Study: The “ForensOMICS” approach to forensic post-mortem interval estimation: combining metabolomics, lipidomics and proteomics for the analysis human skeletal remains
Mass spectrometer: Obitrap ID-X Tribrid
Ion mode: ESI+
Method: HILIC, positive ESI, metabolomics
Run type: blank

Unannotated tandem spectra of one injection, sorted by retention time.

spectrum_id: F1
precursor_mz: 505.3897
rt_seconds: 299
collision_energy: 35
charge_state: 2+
mzs: [133.085, 133.164, 150.005, 151.375, 163.118, 173.456, 173.465, 177.112, 183.326, 199.126, 214.118, 232.735, 243.150, 362.724, 436.101, 480.243, 540.817, 956.858]
intensities: [65, 13, 12, 13, 17, 100, 46, 23, 15, 17, 14, 16, 15, 22, 17, 19, 18, 18]

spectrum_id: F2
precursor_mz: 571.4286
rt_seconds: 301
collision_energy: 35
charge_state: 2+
mzs: [117.091, 133.086, 173.462, 177.112, 199.125, 199.626, 221.138, 239.184, 267.288, 273.110, 281.401, 349.256, 473.353, 548.324, 563.415, 735.483, 744.953, 861.666]
intensities: [12, 94, 100, 51, 11, 22, 29, 12, 12, 11, 11, 13, 11, 13, 15, 12, 13, 14]

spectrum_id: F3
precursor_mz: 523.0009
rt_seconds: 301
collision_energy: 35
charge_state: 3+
mzs: [133.086, 162.259, 173.454, 173.463, 177.112, 197.729, 206.049, 221.138, 238.354, 252.672, 257.361, 269.812, 296.745, 315.199, 416.817, 559.727, 1446.857]
intensities: [63, 12, 44, 100, 35, 11, 11, 21, 11, 12, 11, 13, 15, 11, 12, 12, 14]

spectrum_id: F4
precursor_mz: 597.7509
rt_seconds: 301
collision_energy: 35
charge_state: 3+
mzs: [163.282, 172.443, 173.458, 264.875, 571.792, 580.484, 595.376, 938.035]
intensities: [6, 7, 100, 7, 8, 12, 9, 9]

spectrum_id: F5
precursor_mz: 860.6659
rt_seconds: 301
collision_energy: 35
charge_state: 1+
mzs: [129.956, 133.086, 146.083, 161.843, 238.026, 302.165, 314.842, 358.735, 390.275, 398.803, 477.578, 625.542, 639.189, 739.507]
intensities: [33, 100, 35, 40, 45, 48, 44, 52, 51, 48, 59, 50, 50, 51]

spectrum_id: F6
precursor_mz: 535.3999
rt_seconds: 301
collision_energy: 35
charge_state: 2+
mzs: [133.086, 173.459, 177.111, 238.241, 292.586, 318.791, 336.803, 363.790, 381.799, 453.784, 471.796, 489.805, 491.430, 546.919, 547.329, 614.171, 833.643, 1070.063]
intensities: [32, 100, 12, 9, 10, 14, 19, 13, 11, 12, 42, 46, 17, 12, 12, 12, 14, 12]

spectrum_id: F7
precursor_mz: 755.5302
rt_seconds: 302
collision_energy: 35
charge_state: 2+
mzs: [129.471, 133.086, 159.076, 173.454, 173.463, 175.096, 177.112, 184.689, 190.055, 246.473, 308.887, 346.963, 465.775, 487.946, 734.501, 1044.574, 1160.396, 1221.579]
intensities: [12, 78, 13, 28, 100, 13, 20, 14, 13, 13, 15, 15, 16, 18, 16, 20, 19, 18]

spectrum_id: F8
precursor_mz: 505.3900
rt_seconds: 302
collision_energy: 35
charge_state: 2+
mzs: [102.067, 133.086, 154.672, 161.161, 173.455, 173.462, 177.112, 195.780, 199.125, 221.138, 359.279, 362.223, 431.274, 490.373, 547.337, 590.107, 771.190, 787.021]
intensities: [9, 100, 10, 10, 11, 22, 46, 10, 14, 30, 11, 21, 12, 12, 14, 11, 12, 12]

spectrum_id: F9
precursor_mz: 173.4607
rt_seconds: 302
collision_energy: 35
mzs: [64.923, 65.007, 70.916, 88.867, 93.866, 105.896, 105.900, 162.988]
intensities: [89, 80, 86, 80, 79, 100, 98, 81]

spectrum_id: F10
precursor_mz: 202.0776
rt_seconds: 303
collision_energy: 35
mzs: [102.091, 111.105, 118.101, 141.858, 202.077]
intensities: [5, 3, 3, 3, 100]

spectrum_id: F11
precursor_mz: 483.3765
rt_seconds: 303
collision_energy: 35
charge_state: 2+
mzs: [133.086, 146.448, 173.457, 173.466, 177.112, 192.617, 223.739, 226.950, 251.388, 283.176, 284.179, 340.210, 378.843, 391.257, 516.653, 567.295, 683.637, 906.838]
intensities: [77, 19, 100, 39, 43, 20, 23, 21, 21, 20, 29, 26, 24, 22, 20, 21, 19, 31]

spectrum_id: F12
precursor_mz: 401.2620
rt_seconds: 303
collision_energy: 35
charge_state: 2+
mzs: [89.059, 131.221, 133.068, 133.086, 147.333, 147.342, 147.352, 147.362, 147.371, 147.380, 173.455, 173.461, 194.536, 199.182, 207.654, 212.288, 293.792, 420.543]
intensities: [50, 65, 53, 58, 74, 79, 77, 100, 67, 50, 55, 100, 53, 57, 58, 50, 64, 61]

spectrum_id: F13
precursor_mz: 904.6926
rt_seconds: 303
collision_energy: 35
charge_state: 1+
mzs: [113.148, 114.848, 133.086, 135.002, 144.916, 240.259, 298.230, 332.174, 560.974, 738.026]
intensities: [39, 38, 100, 50, 51, 59, 75, 62, 71, 71]

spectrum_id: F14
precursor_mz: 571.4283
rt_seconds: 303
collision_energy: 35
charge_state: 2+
mzs: [119.308, 126.726, 133.086, 143.699, 173.457, 177.112, 213.421, 221.138, 281.027, 397.547, 415.281, 416.734, 447.513, 506.065, 610.060, 807.598, 838.993, 1092.503]
intensities: [8, 7, 50, 8, 100, 15, 10, 9, 10, 10, 11, 9, 9, 9, 10, 9, 9, 10]

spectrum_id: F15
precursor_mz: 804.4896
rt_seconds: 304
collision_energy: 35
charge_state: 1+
mzs: [89.060, 105.070, 108.853, 140.054, 149.860, 159.193, 184.217, 224.807, 478.183, 484.561, 664.003]
intensities: [46, 100, 40, 52, 51, 48, 49, 59, 62, 62, 68]

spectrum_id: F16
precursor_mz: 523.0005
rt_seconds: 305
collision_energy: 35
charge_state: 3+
mzs: [133.086, 173.460, 177.112, 225.670, 283.175, 309.193, 360.622, 505.042, 520.375, 547.395, 553.202, 582.819, 611.026, 616.002, 688.211, 815.258, 870.909, 922.260]
intensities: [64, 100, 30, 11, 17, 13, 12, 14, 11, 12, 11, 11, 12, 11, 12, 13, 12, 13]

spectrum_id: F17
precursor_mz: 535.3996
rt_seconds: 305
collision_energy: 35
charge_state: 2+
mzs: [133.086, 166.148, 173.459, 177.112, 221.139, 225.531, 243.653, 291.804, 318.791, 336.802, 337.711, 381.801, 408.788, 471.796, 489.806, 491.432, 643.092, 1055.705]
intensities: [38, 9, 100, 21, 10, 8, 8, 12, 20, 9, 8, 13, 13, 31, 20, 16, 8, 11]

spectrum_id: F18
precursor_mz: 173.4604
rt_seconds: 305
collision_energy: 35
mzs: [53.070, 67.964, 87.121, 167.002]
intensities: [82, 100, 75, 95]

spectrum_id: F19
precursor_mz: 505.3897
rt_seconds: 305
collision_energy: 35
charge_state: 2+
mzs: [109.030, 117.048, 131.070, 133.085, 134.088, 148.071, 173.454, 173.462, 177.112, 199.125, 218.776, 221.138, 239.289, 259.875, 332.792, 362.223, 362.725, 366.039]
intensities: [7, 11, 9, 100, 10, 9, 16, 96, 35, 17, 11, 21, 11, 14, 11, 45, 17, 13]

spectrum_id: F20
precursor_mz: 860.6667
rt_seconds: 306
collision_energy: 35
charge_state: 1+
mzs: [114.061, 116.053, 133.085, 145.095, 177.111, 271.822, 387.828, 579.330, 707.154, 844.641]
intensities: [48, 47, 66, 56, 84, 71, 78, 77, 90, 100]

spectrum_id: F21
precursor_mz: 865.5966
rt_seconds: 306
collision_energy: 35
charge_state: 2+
mzs: [162.630, 163.215, 173.461, 177.604, 243.411, 329.432, 352.423, 369.721, 493.719, 532.221, 736.269, 777.881, 891.553]
intensities: [26, 21, 100, 28, 23, 27, 31, 29, 26, 26, 30, 31, 27]

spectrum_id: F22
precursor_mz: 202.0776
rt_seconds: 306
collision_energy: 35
mzs: [62.060, 102.091, 130.038, 134.830, 202.077]
intensities: [4, 3, 3, 3, 100]

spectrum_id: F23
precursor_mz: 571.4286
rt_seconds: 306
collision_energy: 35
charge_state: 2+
mzs: [117.090, 133.085, 134.089, 173.454, 173.464, 177.112, 199.125, 221.138, 221.639, 237.661, 428.764, 523.117, 553.902, 561.754, 563.417, 587.984, 608.981, 767.562]
intensities: [17, 100, 15, 56, 73, 40, 16, 34, 16, 12, 15, 14, 14, 13, 15, 13, 14, 13]

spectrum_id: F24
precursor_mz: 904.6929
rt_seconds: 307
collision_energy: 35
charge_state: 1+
mzs: [103.976, 105.106, 134.974, 155.948, 162.209, 173.224, 252.241, 384.764, 835.413, 888.669]
intensities: [36, 38, 52, 52, 53, 56, 73, 72, 72, 100]

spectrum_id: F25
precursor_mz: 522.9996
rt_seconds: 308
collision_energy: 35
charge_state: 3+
mzs: [133.086, 137.613, 139.812, 169.195, 173.457, 177.112, 221.138, 243.151, 243.652, 664.381, 716.193, 747.546, 951.797, 956.508, 1039.622, 1074.649, 1299.164, 1344.943]
intensities: [56, 9, 9, 8, 100, 39, 28, 13, 11, 11, 11, 10, 13, 10, 12, 13, 13, 12]

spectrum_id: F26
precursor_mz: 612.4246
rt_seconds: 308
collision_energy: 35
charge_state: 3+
mzs: [156.824, 173.460, 177.112, 188.315, 220.946, 234.619, 242.409, 256.683, 322.739, 348.919, 466.379, 492.765, 560.749, 595.478, 686.355, 771.270, 960.903, 972.686]
intensities: [9, 100, 11, 9, 8, 8, 9, 10, 10, 11, 11, 9, 10, 34, 11, 9, 10, 11]

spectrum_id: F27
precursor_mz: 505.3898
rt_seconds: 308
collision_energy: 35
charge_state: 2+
mzs: [133.085, 144.580, 144.695, 173.459, 177.112, 199.125, 211.366, 221.137, 239.523, 362.222, 362.724, 363.756, 384.298, 515.776, 547.333, 652.411, 729.377, 736.093]
intensities: [100, 11, 12, 43, 55, 21, 12, 16, 11, 31, 20, 15, 13, 16, 23, 16, 14, 15]

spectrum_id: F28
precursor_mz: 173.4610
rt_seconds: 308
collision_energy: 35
mzs: [51.005, 51.069, 64.093, 109.992, 150.161]
intensities: [98, 100, 93, 95, 80]

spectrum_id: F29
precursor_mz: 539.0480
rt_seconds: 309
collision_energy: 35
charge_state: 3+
mzs: [151.206, 173.455, 173.464, 174.317, 177.112, 221.138, 338.400, 377.550, 424.389, 456.823, 458.694, 676.169, 873.874, 874.967, 1108.064, 1144.559, 1200.779, 1239.497]
intensities: [18, 83, 100, 19, 39, 26, 23, 18, 19, 23, 22, 22, 23, 21, 25, 22, 21, 21]

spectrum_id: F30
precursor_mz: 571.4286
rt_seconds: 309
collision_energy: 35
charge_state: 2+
mzs: [108.402, 117.091, 133.085, 143.831, 144.461, 173.462, 177.112, 201.890, 221.138, 260.174, 334.399, 341.340, 428.763, 606.694, 642.220, 696.435, 741.466]
intensities: [6, 6, 71, 10, 8, 100, 28, 10, 14, 9, 12, 14, 19, 9, 10, 12, 12]
